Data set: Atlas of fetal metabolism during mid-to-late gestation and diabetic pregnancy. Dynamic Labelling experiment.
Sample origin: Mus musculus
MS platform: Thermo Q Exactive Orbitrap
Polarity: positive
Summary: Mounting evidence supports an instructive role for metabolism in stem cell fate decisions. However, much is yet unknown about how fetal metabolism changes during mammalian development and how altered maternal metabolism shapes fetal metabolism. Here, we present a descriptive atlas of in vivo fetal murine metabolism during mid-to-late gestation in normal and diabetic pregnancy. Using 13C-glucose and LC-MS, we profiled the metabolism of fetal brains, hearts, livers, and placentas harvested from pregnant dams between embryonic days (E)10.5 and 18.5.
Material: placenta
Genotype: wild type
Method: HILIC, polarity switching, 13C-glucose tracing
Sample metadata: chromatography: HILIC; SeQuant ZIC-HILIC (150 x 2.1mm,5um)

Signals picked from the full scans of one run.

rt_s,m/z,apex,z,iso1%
452,102.1279,6.7e3,-,-
455,461.1367,6.6e4,1,18
455,244.0101,6.6e4,-,-
455,395.1594,6.4e4,-,-
455,198.9221,5.1e4,-,-
455,212.0834,3.6e4,-,-
455,405.0932,2.7e4,-,-
455,146.9815,2.6e4,-,-
455,224.0324,2.1e4,-,-
455,300.0052,1.6e4,-,-
455,228.0361,1.4e4,-,-
455,381.9219,1.1e4,-,-
455,175.0897,8.8e3,-,-
455,417.1409,8.7e3,-,-
455,143.0811,6.7e3,-,-
455,119.0853,6.0e3,-,-
458,173.0205,8.2e4,-,-
458,135.0479,4.9e4,-,-
458,74.0241,3.8e4,-,-
458,252.0625,3.8e4,-,-
458,205.0813,3.6e4,-,-
458,232.0396,2.3e4,-,-
458,195.0021,2.1e4,-,-
458,112.1080,2.0e4,-,-
458,184.0912,1.9e4,-,-
458,314.0734,1.5e4,-,-
458,157.0603,1.4e4,-,-
458,284.0025,1.3e4,-,-
458,110.0964,7.1e3,-,-
458,290.2676,6.9e3,-,-
458,673.3482,5.7e3,-,-
461,176.0549,8.7e4,-,-
461,101.0598,7.8e4,-,-
461,158.0444,7.4e4,-,-
461,203.0475,6.8e4,-,-
461,161.1280,2.8e4,-,-
461,238.0911,2.7e4,-,-
461,133.0604,2.5e4,-,-
461,164.0912,2.4e4,-,-
461,276.0469,2.0e4,-,-
461,200.8930,1.5e4,-,-
461,358.1207,1.4e4,-,-
461,482.1955,1.2e4,-,-
461,112.8956,7.0e3,-,-
461,139.0750,5.9e3,-,-
464,560.0766,7.4e4,-,-
464,113.0709,7.4e4,-,-
464,527.0685,4.3e4,-,-
464,191.0656,3.8e4,-,-
464,115.0866,2.8e4,-,-
464,282.8384,2.1e4,-,-
464,114.0549,2.0e4,-,-
464,361.1814,1.6e4,-,-
464,549.0503,1.5e4,-,-
464,308.0627,1.5e4,-,-
464,297.0334,1.4e4,-,-
464,431.0709,1.2e4,-,-
464,252.0141,1.1e4,-,-
464,338.8045,1.1e4,-,-
464,141.0654,7.2e3,-,-
468,205.9991,5.5e4,-,-
468,511.0945,4.4e4,1,20
468,203.1131,3.7e4,-,-
468,198.0840,3.6e4,-,-
468,112.1145,3.5e4,-,-
468,190.0251,2.9e4,-,-
468,175.1074,2.7e4,-,-
468,135.0219,2.5e4,-,-
468,264.0386,2.5e4,-,-
468,170.0390,2.1e4,-,-
468,363.1349,1.9e4,-,-
468,116.1434,1.9e4,-,-
468,378.0697,1.6e4,-,-
468,260.0519,1.5e4,-,-
468,266.8647,1.5e4,-,-
468,360.0591,1.3e4,-,-
468,146.9252,1.1e4,-,-
468,133.0968,1.1e4,-,-
468,187.0181,8.2e3,-,-
471,195.0420,7.3e4,-,-
471,347.0235,4.6e4,-,-
471,362.9973,4.4e4,-,-
471,213.0150,3.4e4,-,-
471,284.0518,2.8e4,-,-
471,87.0794,1.1e4,-,-
471,86.0716,9.3e3,-,-
471,227.0649,9.2e3,-,-
474,249.9980,8.2e4,-,-
474,76.0397,7.1e4,-,-
474,278.1236,6.4e4,1,15
474,231.9875,5.4e4,-,-
474,152.0216,5.2e4,-,-
474,136.0478,4.4e4,-,-
474,234.0242,4.2e4,-,-
474,100.0507,3.5e4,-,-
474,189.0974,3.4e4,-,-
474,128.9533,3.3e4,-,-
474,253.9694,3.0e4,-,-
474,194.0319,2.6e4,-,-
474,156.0165,2.6e4,-,-
474,282.1172,2.5e4,-,-
474,237.9954,2.4e4,-,-
474,213.0395,1.8e4,-,-
474,195.0159,1.7e4,-,-
474,73.0401,1.7e4,-,-
474,140.0103,1.6e4,-,-
474,72.0561,1.6e4,-,-
474,272.1707,1.5e4,-,-
474,320.0726,1.4e4,-,-
474,124.0391,6.5e3,-,-
478,218.1491,7.7e4,-,-
478,405.0076,7.5e4,-,-
478,239.0306,6.2e4,-,-
478,246.1551,5.3e4,-,-
478,118.0641,5.1e4,-,-
478,95.0857,5.0e4,-,-
478,118.0564,4.5e4,-,-
478,168.0650,4.5e4,-,-
478,668.0238,4.3e4,-,-
478,652.0496,3.6e4,-,-
478,123.0438,3.4e4,-,-
478,134.0808,2.7e4,-,-
478,614.1067,2.5e4,-,-
478,546.2000,1.7e4,-,-
478,210.1063,1.6e4,-,-
478,257.0410,1.5e4,-,-
478,250.0392,1.4e4,-,-
478,269.0757,1.2e4,-,-
478,422.0343,1.2e4,-,-
478,426.9895,1.2e4,-,-
478,122.0962,1.0e4,-,-
478,572.0647,9.5e3,-,-
478,111.0441,6.8e3,-,-
481,584.1562,7.4e4,1,22
481,144.0651,6.4e4,-,-
481,223.9451,3.4e4,-,-
481,637.1333,2.6e4,-,-
481,126.0547,2.0e4,-,-
481,193.0940,1.5e4,-,-
481,457.1666,1.4e4,-,-
481,274.0909,1.2e4,-,-
481,96.0446,9.5e3,-,-
481,306.0475,8.5e3,-,-
481,428.1742,7.8e3,-,-
481,364.9931,4.9e3,-,-
484,201.9636,7.9e4,-,-
484,325.1114,6.8e4,1,12
484,284.1705,3.2e4,-,-
484,217.9373,3.2e4,-,-
484,248.1593,2.7e4,-,-
484,207.9715,2.6e4,-,-
484,163.0598,1.9e4,-,-
484,348.9899,1.6e4,-,-
484,364.9637,1.6e4,-,-
484,181.9798,1.3e4,-,-
484,576.1900,1.1e4,-,-
484,246.0785,8.3e3,-,-
484,445.1631,7.5e3,-,-
484,156.0731,5.8e3,-,-
488,353.0606,8.6e4,-,-
488,164.0734,8.3e4,-,-
488,568.1821,4.7e4,1,23
488,172.0711,4.4e4,-,-
488,465.9905,4.1e4,-,-
488,276.1653,3.7e4,-,-
488,799.2252,3.0e4,-,-
488,235.0913,2.9e4,-,-
488,732.2059,2.4e4,3,152
488,342.9816,2.1e4,-,-
488,245.0411,2.1e4,-,-
488,321.0000,2.1e4,-,-
488,231.0257,2.1e4,-,-
488,277.0939,1.5e4,-,-
488,319.1600,1.4e4,-,-
488,85.0287,1.3e4,-,-
488,342.1379,1.1e4,-,-
488,133.0492,1.1e4,-,-
488,506.1225,9.4e3,-,-
488,212.1271,8.7e3,-,-
488,115.0388,8.5e3,-,-
488,325.0910,8.1e3,-,-
488,167.9792,7.6e3,-,-
488,306.0573,7.2e3,-,-
488,131.0529,5.4e3,-,-
491,749.1045,6.1e4,1,25
491,298.0956,5.2e4,-,-
491,798.8620,5.2e4,-,-
491,182.0571,3.9e4,-,-
491,878.7485,3.1e4,-,-
491,771.0861,2.5e4,-,-
491,810.7771,2.2e4,-,-
491,878.5474,2.0e4,2,60
491,180.0864,2.0e4,-,-
491,743.1291,1.9e4,-,-
491,217.0809,1.9e4,-,-
491,878.9487,1.8e4,-,-
491,890.1227,1.5e4,-,-
491,912.1038,1.4e4,-,-
491,272.0874,1.3e4,-,-
491,290.1447,1.3e4,-,-
